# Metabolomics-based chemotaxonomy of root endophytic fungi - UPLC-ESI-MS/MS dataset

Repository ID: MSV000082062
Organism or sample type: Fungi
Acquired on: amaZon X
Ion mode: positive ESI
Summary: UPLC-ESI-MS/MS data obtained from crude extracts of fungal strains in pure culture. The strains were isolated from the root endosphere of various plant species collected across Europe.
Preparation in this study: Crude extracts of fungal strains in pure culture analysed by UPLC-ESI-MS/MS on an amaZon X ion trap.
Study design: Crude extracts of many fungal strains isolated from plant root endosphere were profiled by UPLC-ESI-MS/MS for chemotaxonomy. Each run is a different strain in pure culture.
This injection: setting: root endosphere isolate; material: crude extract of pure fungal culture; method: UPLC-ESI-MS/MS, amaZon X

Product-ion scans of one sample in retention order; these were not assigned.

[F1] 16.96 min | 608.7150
mz,intensity
191.1778,160
251.2717,155
294.0218,175
311.0950,259
324.3239,251
337.3396,140
353.1586,249
354.3702,271
354.9418,999
355.3422,198
381.3295,263
388.7135,182
391.9279,244
428.3031,166
471.1469,242
495.1571,180
496.2407,278
519.4874,532
522.0579,201
523.1473,270
529.4741,188
546.3545,270
547.4591,276
551.2570,208
552.4160,218
564.3810,258
565.1782,280
571.4404,155
589.3043,394
590.2416,232
591.2399,181
599.3696,161
604.2405,224
604.8067,379
605.2922,413
606.3890,476

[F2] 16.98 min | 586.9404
mz,intensity
335.1472,90
474.2985,525
475.3044,163
476.3112,58
530.3265,999
531.2974,415
532.3536,36
558.4416,61

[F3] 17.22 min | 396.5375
mz,intensity
130.1633,748
162.0960,42
190.0883,35
209.1360,25
228.2592,43
275.1588,40
283.1441,61
284.1633,53
311.1478,33
321.1338,21
322.3346,28
337.2669,35
338.3341,24
340.3641,999
341.3780,296
349.1111,75
351.0010,39
354.1359,28
355.7060,24
371.7863,50
372.7039,47
373.0364,50
374.4239,28
374.8497,38
380.7130,21

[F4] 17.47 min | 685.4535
mz,intensity
209.0488,43
268.9855,33
284.9406,29
324.9775,58
354.9989,346
355.9854,113
357.0041,98
358.9067,69
360.0661,92
360.6593,33
371.1413,36
405.2132,61
419.2472,42
428.2310,28
429.0320,999
429.9924,402
431.0271,277
515.3521,77
517.3970,30
537.2773,33
545.1870,31
545.3369,33
557.3258,56
598.9281,32
617.4235,67
627.4624,39
629.1804,46
630.1514,29
633.2719,28
639.2914,46
647.1232,28
661.8963,28
663.0018,31
665.1293,46
672.9105,38
683.3967,241

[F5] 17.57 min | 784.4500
mz,intensity
447.3240,181
501.3500,875
502.3175,324
506.8352,222
527.3876,269
529.3605,410
601.6504,527
602.5763,264
603.4928,999
605.5261,305
606.6122,179
623.3088,163
647.2720,164
677.3530,310
678.3677,362
679.4816,400
680.1397,159
681.3527,331
736.4081,190
741.0318,176
743.0534,196
759.9771,391
760.9520,190
761.6632,171
762.0378,219
766.1750,190
766.4369,210
767.0661,567
767.4202,625
774.6910,283
779.3414,204
779.8663,169
780.1082,360
780.4797,216
781.0692,288
781.4413,393

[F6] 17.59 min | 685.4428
mz,intensity
269.0341,67
325.9981,109
332.0846,61
346.3665,81
354.9902,273
356.0371,130
361.0533,84
399.1111,159
429.0190,999
430.0103,508
430.9781,193
503.8655,81
515.2878,105
544.5826,67
559.3656,62
581.2742,64
617.4624,112
619.3470,126
620.7719,61
626.2926,72
629.4257,86
637.3730,61
661.9199,79
664.2406,83
665.1951,117
665.4958,87
669.1318,70
671.8538,96
672.2714,97
672.5576,102
674.1472,68
675.3406,69
675.6027,101
677.1014,72
683.3975,365
683.5484,68

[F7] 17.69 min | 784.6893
mz,intensity
458.8031,340
487.3038,416
501.2730,410
504.2139,311
522.3379,285
527.2889,497
528.2708,327
529.2687,279
601.4446,435
603.4868,414
604.4572,578
675.2369,551
677.2734,379
678.2147,425
681.2903,584
723.0790,269
725.5834,299
737.3627,277
749.2721,272
753.6773,705
755.0844,346
759.6201,999
763.7094,291
764.0565,336
766.4372,425
766.7027,809
767.0504,444
767.3718,494
769.5571,384
769.8106,286
778.3660,323
779.0226,360
779.5130,282
780.7184,520
782.1746,378
782.6083,324

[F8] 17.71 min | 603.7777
mz,intensity
247.1871,297
264.1776,157
265.2067,411
266.2696,281
293.1614,999
319.2958,269
425.8030,152
437.1972,161
504.2897,190
505.3806,162
512.3968,208
527.4827,156
528.4205,150
529.4175,284
530.4999,182
541.0552,186
546.4813,329
558.9819,214
562.8842,145
563.1667,264
574.5641,169
576.4910,163
578.9274,183
580.4203,219
581.0703,144
581.4253,351
583.0552,190
583.7837,217
584.5215,159
587.3263,156
591.2544,144
591.6456,353
592.4408,184
593.9850,150
595.7668,243
601.5396,326

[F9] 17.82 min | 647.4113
mz,intensity
235.1007,57
273.1027,34
291.0738,103
322.7385,33
329.1237,141
347.0916,106
385.1779,347
386.1758,65
423.2360,54
441.2414,999
442.2566,316
443.1964,52
535.1959,60
536.3926,34
575.3607,31
591.3398,437
592.2986,225
600.3525,43
602.2260,47
606.9530,38
622.9460,46
624.1405,31
625.3286,32
627.4462,91
627.9084,67
628.3056,39
628.5316,62
629.4473,83
630.0521,35
630.3339,48
630.5729,31
633.3027,50
634.3533,31
636.6808,55
640.5608,34
644.9083,32

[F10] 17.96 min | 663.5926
mz,intensity
495.2463,120
496.2143,66
523.4272,33
551.2794,598
552.2459,204
553.2387,39
607.3251,999
608.2602,339
609.2361,38
661.6162,24

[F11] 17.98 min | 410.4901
mz,intensity
134.1353,86
144.0841,21
162.0864,286
163.1059,41
190.0612,593
191.0561,89
283.1528,999
284.0920,185
284.2498,46
285.1690,21
288.2559,50
289.0660,247
289.9232,69
367.7019,30
379.2618,25
391.1321,22
393.1442,39
393.4482,23

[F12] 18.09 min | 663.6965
mz,intensity
495.2030,124
496.2503,71
551.2964,667
552.2446,223
553.2124,31
607.3138,999
608.3080,479
609.2809,44
647.3018,67
648.3602,36

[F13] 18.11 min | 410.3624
mz,intensity
134.1540,104
162.1133,263
163.0459,30
190.0580,673
191.0565,38
283.1472,999
284.1571,128
288.3456,39
289.0361,263
289.6950,25
290.0551,47
336.0979,25

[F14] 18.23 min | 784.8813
mz,intensity
501.3592,669
504.3203,258
505.2407,246
545.8659,188
597.8981,195
625.4345,571
638.5534,212
640.6295,211
658.1157,234
682.6863,354
683.4186,432
684.4995,856
685.3708,999
685.5303,475
686.2423,225
710.0143,220
712.1989,213
713.3195,246
723.5836,372
736.3203,298
737.2985,201
738.3632,246
741.1038,299
745.1260,233
746.7347,234
751.4338,516
761.9405,637
762.1460,334
762.3910,363
764.2289,320
764.5759,223
766.4545,279
767.3540,404
775.0218,210
778.0535,347
782.3859,293

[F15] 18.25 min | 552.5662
mz,intensity
359.8916,108
361.8877,999
362.8590,113
453.2409,36
455.2664,90
469.6632,38
472.2212,40
472.8217,72
473.1892,44
474.8076,47
476.2260,42
489.5030,33
489.9290,68
490.3365,81
491.0498,168
491.4490,64
491.8612,52
492.2762,125
492.6992,120
493.0586,78
493.5124,90
493.8614,58
494.0815,67
494.4945,46
494.8273,42
495.0801,66
497.7970,31
521.1190,61
522.4922,62
522.8636,68
523.1293,67
523.4031,113
523.6483,39
523.9189,61
533.1912,39
550.6996,68

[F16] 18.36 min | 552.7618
mz,intensity
289.9078,43
359.8941,125
361.8886,999
362.9324,110
455.2683,75
472.2174,57
472.7107,58
473.7431,49
474.2854,63
474.7285,47
475.3755,44
477.2078,51
489.6776,85
490.3666,85
490.8174,136
491.1953,130
491.5348,117
491.9851,166
492.4581,90
492.8625,111
493.2803,41
493.5804,61
494.3745,104
494.7300,70
495.2423,39
498.4993,41
506.7046,38
510.8091,40
520.4326,47
522.3330,40
522.7473,66
523.1711,88
523.4870,78
523.7797,106
535.1270,39
550.6292,46

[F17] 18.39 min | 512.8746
mz,intensity
437.1171,588
455.2591,404
471.6581,449
472.6812,544
473.0241,515
473.8169,371
483.8175,366
484.7542,632
485.1373,553
485.6924,774
485.9594,334
486.3828,999
486.8059,323
487.3485,321
487.7939,372
488.5420,500
490.6840,828
491.0024,572
491.5038,653
492.0634,398
492.2982,481
493.4518,680
493.7802,420
494.5917,685
494.9962,540
495.2285,335
495.4423,477
495.7705,298
496.1975,321
496.8316,560
504.3676,769
504.8329,404
505.1110,464
505.9443,609
506.5651,315
510.6500,544

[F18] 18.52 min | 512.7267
mz,intensity
435.1800,441
455.3164,450
472.1362,403
472.7184,999
473.1680,707
474.1717,636
484.7010,830
485.7205,940
486.0833,728
486.3431,698
486.9028,738
487.6805,376
488.7798,477
489.5780,548
490.3817,438
490.8847,925
491.7360,807
492.0246,473
492.5481,518
492.9012,764
493.3698,754
493.8297,498
494.2903,451
494.6652,758
495.1010,424
495.5442,480
495.9728,430
497.1105,402
502.8262,438
503.6730,421
504.3721,659
505.0839,786
505.4424,507
507.0412,501
508.9635,470
509.4137,392

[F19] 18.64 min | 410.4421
mz,intensity
134.1022,84
162.0802,270
163.1658,40
190.0624,716
191.0360,96
244.9592,26
271.9482,23
283.1465,999
284.1700,228
288.2516,43
289.1063,239
290.0749,21
318.7328,22
336.1622,46
388.2876,49
389.2287,34
393.1972,29

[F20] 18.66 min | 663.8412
mz,intensity
495.2090,139
496.2966,41
551.2802,658
552.2603,270
553.2365,41
607.3163,999
608.2634,372
608.4661,30
609.3028,45
617.5362,20
641.1209,20
644.0793,20
647.3395,188
648.3103,110

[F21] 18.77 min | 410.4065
mz,intensity
134.1232,78
162.0985,289
190.0836,610
191.0605,67
283.1677,999
284.1493,189
288.2882,33
288.7040,126
289.0690,241
306.8741,28
318.6843,29
335.1587,22
388.3593,24
402.1464,26

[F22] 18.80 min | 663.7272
mz,intensity
334.1780,23
495.2555,121
496.1411,34
496.3432,30
551.2742,775
552.2724,312
553.2723,39
607.2926,999
607.7722,34
608.3184,356
609.3386,56
611.9368,22
615.5757,33
617.5559,39
618.6808,20
621.0414,25
639.1335,20
647.2917,225
648.3658,90
649.3289,45
655.4998,23

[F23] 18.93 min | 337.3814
mz,intensity
115.0788,47
123.0993,33
143.0667,270
189.0157,728
190.0046,75
205.0773,999
206.0088,46
221.0853,179
231.0499,203
232.0997,26
236.9822,29
238.0805,45
248.9808,256
250.0685,64
252.0746,62
264.0551,28
266.0464,148
267.0441,839
268.0173,69
273.8889,27
275.7868,32
289.9896,53
290.8810,41
291.8018,84
292.7830,45
293.8456,313
303.3138,91
308.7509,30
310.7777,86
317.8977,31
318.6749,28
320.7419,25
321.2886,185
323.9535,33
329.3570,30
334.3000,38

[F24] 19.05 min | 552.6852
mz,intensity
361.8537,771
371.2333,259
424.7409,464
429.1782,236
473.4642,276
475.0844,371
479.9285,515
483.3969,405
484.9380,524
491.8068,300
492.6949,375
492.9165,462
493.0718,259
494.8135,332
495.7115,545
498.8448,656
501.0847,343
501.4937,480
503.3968,244
506.3528,300
507.9558,559
512.4609,315
522.8375,329
523.1844,529
524.7097,249
529.0574,509
529.5281,999
530.6918,291
530.9055,586
532.2090,440
532.9307,396
534.4348,298
536.0841,270
543.9914,553
550.1355,265
552.6796,477

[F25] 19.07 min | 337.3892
mz,intensity
107.1176,28
111.0757,32
135.1180,43
143.0629,227
143.9844,46
189.0322,758
190.0447,128
203.0536,68
205.0449,999
206.0496,159
221.0206,194
222.1034,42
223.0661,28
231.0563,338
232.0677,40
249.0238,309
250.0606,37
251.2596,22
267.0233,755
267.7784,28
268.0522,95
269.1636,26
281.8138,21
293.8476,29
303.2892,62
319.1655,27
321.2692,119

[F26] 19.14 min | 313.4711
mz,intensity
103.0819,430
107.1471,74
109.1478,250
122.0819,199
123.1248,358
125.0847,548
135.0850,183
151.1241,179
173.1228,122
178.1138,67
187.1779,101
195.2101,138
202.1157,222
215.1511,68
239.1759,110
240.2090,72
243.7409,477
248.9594,174
253.9341,154
254.9279,416
257.0255,96
257.3215,999
264.0532,90
265.8028,117
273.7704,67
283.7404,89
284.3015,78
286.8833,219
293.8030,178
294.0735,111
295.2408,665
295.9982,161
296.6967,166
296.9990,80
299.9579,69
302.8346,286

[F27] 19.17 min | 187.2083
mz,intensity
115.0248,852
125.0103,108
128.9058,224
135.8711,135
140.0516,26
141.9850,59
142.9705,225
144.8862,132
145.9190,260
153.9152,71
158.9315,201
162.9119,114
163.9113,999
164.9120,32
169.0446,96
176.9275,43
183.1149,46

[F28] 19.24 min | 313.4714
mz,intensity
103.1270,364
125.0572,293
131.0528,397
135.0530,98
137.0552,214
139.1778,187
151.1353,312
160.8030,89
161.0571,147
217.9937,254
239.0658,181
252.9590,198
254.9278,94
255.7719,173
257.1488,999
267.8650,196
272.7407,88
273.3028,280
275.3430,67
284.8397,326
286.9695,100
292.2402,138
292.8041,138
295.0214,149
295.9302,81
296.1648,145
296.3055,115
296.8133,67
297.2674,210
297.6816,254
303.9889,205
309.6779,113
311.8340,242

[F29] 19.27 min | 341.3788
mz,intensity
116.8656,126
123.1145,160
125.0144,161
135.1780,183
139.0531,701
143.0530,270
149.1154,397
201.0852,343
202.9278,142
207.1196,196
209.2091,434
211.2089,202
215.0221,303
216.2717,153
223.9590,185
249.1964,162
250.0846,132
250.9907,125
261.8341,228
267.2404,175
277.0919,291
285.2350,999
286.2718,574
293.7718,190
294.7719,145
298.8342,195
304.0475,405
312.1508,133
317.7095,269
319.8535,293
323.2157,248
324.7792,465
325.0250,724
337.1782,198

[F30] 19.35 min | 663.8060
mz,intensity
495.2503,127
496.1989,34
551.2452,535
552.2666,231
553.2693,40
607.3150,999
608.2690,437
609.2655,63
647.2524,25

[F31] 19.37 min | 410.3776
mz,intensity
134.1640,171
162.0661,194
162.9735,125
190.0331,678
191.0322,94
203.2099,54
245.1638,62
280.0530,42
283.1367,999
284.1830,181
285.2531,49
288.3028,48
289.0100,186
289.2147,51
289.8978,35
290.1013,54
304.7412,28
312.0541,48
313.7777,28
318.7201,42
325.2210,31
326.7103,28
336.6784,27
342.0861,30
353.3060,26
357.0582,25
363.9325,67
365.4055,35
366.0558,31
377.4279,33
389.2724,41
391.0778,107
393.4294,52
400.0399,26
403.4916,39
407.3073,57
